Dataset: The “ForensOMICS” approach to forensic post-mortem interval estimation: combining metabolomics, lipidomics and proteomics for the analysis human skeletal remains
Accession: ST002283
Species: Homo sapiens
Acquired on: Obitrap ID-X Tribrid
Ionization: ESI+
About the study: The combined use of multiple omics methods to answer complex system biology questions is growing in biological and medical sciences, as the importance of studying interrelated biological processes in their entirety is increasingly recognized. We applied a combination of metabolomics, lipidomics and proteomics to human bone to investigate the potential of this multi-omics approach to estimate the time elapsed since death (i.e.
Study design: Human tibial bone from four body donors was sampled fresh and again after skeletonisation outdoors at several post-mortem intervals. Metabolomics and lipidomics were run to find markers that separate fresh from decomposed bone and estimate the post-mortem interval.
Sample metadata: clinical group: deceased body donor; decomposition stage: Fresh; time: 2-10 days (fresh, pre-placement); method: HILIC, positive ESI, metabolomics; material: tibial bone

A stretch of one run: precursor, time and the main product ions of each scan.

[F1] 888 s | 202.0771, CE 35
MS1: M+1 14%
92.9807 Th / 31
102.0908 Th / 34
111.9218 Th / 32
120.9826 Th / 30
202.0769 Th / 1000

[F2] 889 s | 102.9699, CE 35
51.5992 Th / 124
61.3626 Th / 108
61.3960 Th / 112
62.3436 Th / 109
63.3452 Th / 102
65.3264 Th / 115
73.5868 Th / 107
75.8310 Th / 113
86.0596 Th / 1000

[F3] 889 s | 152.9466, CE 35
55.0189 Th / 491
62.0180 Th / 485
89.9914 Th / 508
101.8645 Th / 446
107.0003 Th / 1000
130.0161 Th / 535

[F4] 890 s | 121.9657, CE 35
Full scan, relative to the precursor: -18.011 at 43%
80.0491 Th / 870
93.0568 Th / 815
94.0648 Th / 1000

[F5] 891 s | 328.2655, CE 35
75.0256 Th / 258
93.0361 Th / 1000
98.9836 Th / 975
117.0724 Th / 429
193.2311 Th / 149
224.0608 Th / 156
267.9271 Th / 153
304.2299 Th / 320
324.8810 Th / 150
328.2639 Th / 151

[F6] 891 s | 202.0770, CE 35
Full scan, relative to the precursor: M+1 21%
60.5418 Th / 32
61.1317 Th / 33
62.3580 Th / 41
73.6039 Th / 34
79.8805 Th / 40
173.4559 Th / 47
173.4641 Th / 52
175.4816 Th / 31
191.6007 Th / 33
202.0769 Th / 1000

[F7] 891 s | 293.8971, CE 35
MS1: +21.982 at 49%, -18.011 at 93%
61.9950 Th / 626
100.1111 Th / 640
101.0591 Th / 1000
109.9689 Th / 621
117.1457 Th / 808
157.1720 Th / 860
164.1607 Th / 670
211.1559 Th / 675

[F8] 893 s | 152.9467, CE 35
61.7960 Th / 473
68.2926 Th / 406
83.2156 Th / 435
102.0216 Th / 1000
104.8210 Th / 476
107.0002 Th / 588
110.4518 Th / 546

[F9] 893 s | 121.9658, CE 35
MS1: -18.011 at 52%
62.9287 Th / 942
79.0413 Th / 572
94.0646 Th / 1000

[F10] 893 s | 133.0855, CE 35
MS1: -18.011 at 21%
56.2561 Th / 1000
61.7120 Th / 819
65.4989 Th / 944
77.8634 Th / 895
79.2313 Th / 830
80.2653 Th / 863
91.4427 Th / 828
128.4906 Th / 849

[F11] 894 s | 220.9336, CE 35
90.9761 Th / 993
104.7370 Th / 418
147.3129 Th / 374
147.3376 Th / 400
147.3462 Th / 424
147.3553 Th / 1000
147.3644 Th / 533
147.3734 Th / 565
147.3826 Th / 435
173.4591 Th / 851

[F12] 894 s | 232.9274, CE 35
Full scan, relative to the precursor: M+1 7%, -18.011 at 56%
66.4858 Th / 331
75.2361 Th / 325
83.5267 Th / 359
90.7652 Th / 358
121.0374 Th / 362
123.8683 Th / 344
147.4289 Th / 343
173.4554 Th / 1000
173.4646 Th / 924
205.8156 Th / 357

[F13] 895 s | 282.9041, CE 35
89.0592 Th / 1000
121.0637 Th / 390
133.0855 Th / 473
147.8275 Th / 345

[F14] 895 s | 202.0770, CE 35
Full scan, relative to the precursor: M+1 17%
84.0895 Th / 36
102.0907 Th / 46
202.0769 Th / 1000

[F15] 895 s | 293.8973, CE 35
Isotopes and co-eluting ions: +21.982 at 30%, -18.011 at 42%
58.9096 Th / 886
62.9245 Th / 899
66.0502 Th / 1000
158.1811 Th / 828

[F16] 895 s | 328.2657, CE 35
75.0257 Th / 293
93.0361 Th / 900
98.9837 Th / 1000
117.0723 Th / 470
283.1738 Th / 285
304.2291 Th / 217

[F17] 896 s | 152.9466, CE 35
61.9319 Th / 451
106.0692 Th / 433
107.0004 Th / 1000
108.1033 Th / 470
128.8542 Th / 499
130.0163 Th / 958
151.1445 Th / 430

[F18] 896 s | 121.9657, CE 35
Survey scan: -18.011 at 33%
56.0616 Th / 507
62.9286 Th / 638
74.9061 Th / 415
93.0570 Th / 430
94.0646 Th / 1000

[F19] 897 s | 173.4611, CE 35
51.8799 Th / 404
52.7996 Th / 378
52.9358 Th / 380
54.1813 Th / 372
73.4541 Th / 419
131.7665 Th / 436
170.9633 Th / 414
173.4596 Th / 1000

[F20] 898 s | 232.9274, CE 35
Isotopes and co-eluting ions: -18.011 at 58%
55.8925 Th / 871
74.9663 Th / 998
75.1035 Th / 959
220.9258 Th / 1000

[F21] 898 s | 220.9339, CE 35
57.0749 Th / 243
65.0757 Th / 241
78.0838 Th / 244
90.9761 Th / 1000
192.9470 Th / 321

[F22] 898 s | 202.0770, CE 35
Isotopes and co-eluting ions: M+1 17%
54.9331 Th / 41
54.9893 Th / 38
57.0791 Th / 36
102.0910 Th / 55
166.9124 Th / 36
190.8097 Th / 36
202.0770 Th / 1000

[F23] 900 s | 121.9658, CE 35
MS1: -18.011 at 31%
57.0067 Th / 413
62.9286 Th / 465
80.0490 Th / 1000
93.0567 Th / 597
94.0648 Th / 633

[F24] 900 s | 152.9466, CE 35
53.0814 Th / 417
102.0217 Th / 448
107.0002 Th / 1000
126.0546 Th / 472
130.0164 Th / 572
137.9077 Th / 407
141.8299 Th / 521
145.9854 Th / 418

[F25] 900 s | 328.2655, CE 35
67.0809 Th / 153
75.0257 Th / 395
93.0361 Th / 1000
98.9837 Th / 969
117.0725 Th / 377
304.2283 Th / 273

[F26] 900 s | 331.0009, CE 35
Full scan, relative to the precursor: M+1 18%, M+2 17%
98.9837 Th / 1000
109.1556 Th / 105
111.7585 Th / 95
138.4703 Th / 94
165.5160 Th / 111
173.4626 Th / 348
177.6083 Th / 90
237.0905 Th / 95
240.8473 Th / 89
